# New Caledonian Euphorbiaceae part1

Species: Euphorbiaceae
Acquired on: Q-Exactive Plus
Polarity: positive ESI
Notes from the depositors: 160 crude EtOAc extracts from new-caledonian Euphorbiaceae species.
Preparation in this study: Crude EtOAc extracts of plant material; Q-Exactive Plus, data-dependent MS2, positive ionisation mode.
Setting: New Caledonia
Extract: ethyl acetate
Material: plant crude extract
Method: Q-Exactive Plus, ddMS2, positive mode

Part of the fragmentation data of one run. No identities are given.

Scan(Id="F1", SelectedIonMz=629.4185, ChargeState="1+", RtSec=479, ions={341.173: 100, 629.419: 83, 342.177: 12})

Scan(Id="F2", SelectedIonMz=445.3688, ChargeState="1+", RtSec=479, ions={165.091: 100, 69.071: 28, 164.084: 27, 95.086: 21, 177.092: 20, 81.071: 20, 109.102: 17, 83.086: 16, 57.071: 14, 166.095: 13, 71.086: 12, 191.107: 11, 97.102: 10, 107.086: 10, 205.123: 10, 445.370: 9, 93.070: 8, 427.356: 8})

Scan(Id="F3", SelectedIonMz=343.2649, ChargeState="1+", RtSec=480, ions={189.165: 100, 109.102: 86, 121.102: 48, 297.259: 33, 107.086: 31, 95.086: 30, 201.165: 24, 119.086: 22, 175.149: 14, 81.071: 13, 123.118: 13, 67.055: 12, 187.149: 12, 93.071: 12, 149.133: 11, 135.118: 10, 190.168: 10, 133.102: 10})

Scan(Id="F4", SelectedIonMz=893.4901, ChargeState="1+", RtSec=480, ions={593.279: 100, 594.283: 26, 533.258: 13})

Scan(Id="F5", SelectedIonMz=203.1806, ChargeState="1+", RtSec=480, ions={203.180: 100, 133.102: 59, 147.118: 57, 119.086: 39, 95.086: 34, 161.133: 29, 109.102: 26, 105.071: 22, 107.086: 19, 121.102: 13, 81.071: 11, 69.071: 9, 175.149: 9, 64.036: 7, 55.055: 7, 93.071: 6, 148.121: 6, 111.969: 5})

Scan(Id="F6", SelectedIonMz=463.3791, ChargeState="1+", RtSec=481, ions={177.091: 100, 139.076: 46, 69.071: 44, 57.071: 42, 206.118: 41, 445.370: 32, 83.086: 32, 71.086: 30, 97.102: 30, 179.071: 27, 137.060: 24, 165.055: 22, 81.071: 22, 446.368: 20, 403.358: 18, 85.102: 17, 151.076: 17, 95.086: 17})

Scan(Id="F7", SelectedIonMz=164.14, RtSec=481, ions={164.144: 100, 113.964: 52, 72.938: 15, 131.975: 13, 90.948: 5, 107.086: 2})

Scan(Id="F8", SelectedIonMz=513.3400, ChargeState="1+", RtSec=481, ions={294.149: 100, 312.160: 44, 295.153: 39, 252.102: 27, 162.055: 23, 313.163: 18, 174.055: 12, 188.071: 9, 202.087: 9, 253.106: 8, 254.118: 8, 121.102: 6, 242.118: 5, 214.087: 4})

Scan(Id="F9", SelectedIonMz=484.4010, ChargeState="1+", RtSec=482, ions={114.055: 100, 466.390: 79, 350.306: 65, 68.050: 36, 94.066: 34, 71.086: 33, 368.317: 31, 86.061: 25, 210.149: 24, 99.081: 23, 467.394: 21, 392.317: 21, 112.076: 20, 98.061: 17, 144.066: 16, 95.086: 14, 81.070: 14, 116.071: 12})

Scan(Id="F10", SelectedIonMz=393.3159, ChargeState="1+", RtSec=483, ions={69.070: 100, 375.304: 69, 249.164: 68, 83.086: 67, 157.101: 57, 95.086: 55, 291.211: 53, 393.312: 50, 159.117: 50, 81.070: 47, 109.101: 38, 251.179: 37, 175.112: 37, 63.989: 36, 235.148: 35, 57.071: 32, 121.101: 28, 209.132: 27})

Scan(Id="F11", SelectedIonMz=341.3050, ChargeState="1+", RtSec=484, ions={57.071: 100, 71.086: 83, 85.102: 50, 95.086: 37, 57.034: 29, 81.070: 27, 83.086: 19, 109.101: 17, 69.070: 16, 97.102: 14, 67.055: 14, 341.306: 10, 55.055: 9, 123.117: 7, 111.117: 6, 89.060: 6, 103.076: 4, 121.102: 4})

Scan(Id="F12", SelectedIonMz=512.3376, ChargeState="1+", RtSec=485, ions={294.151: 100, 312.162: 46, 252.104: 24, 162.056: 18, 295.155: 13, 174.056: 10, 202.088: 9, 188.072: 8, 254.120: 6, 313.166: 6, 242.120: 5, 121.102: 5, 60.046: 4})
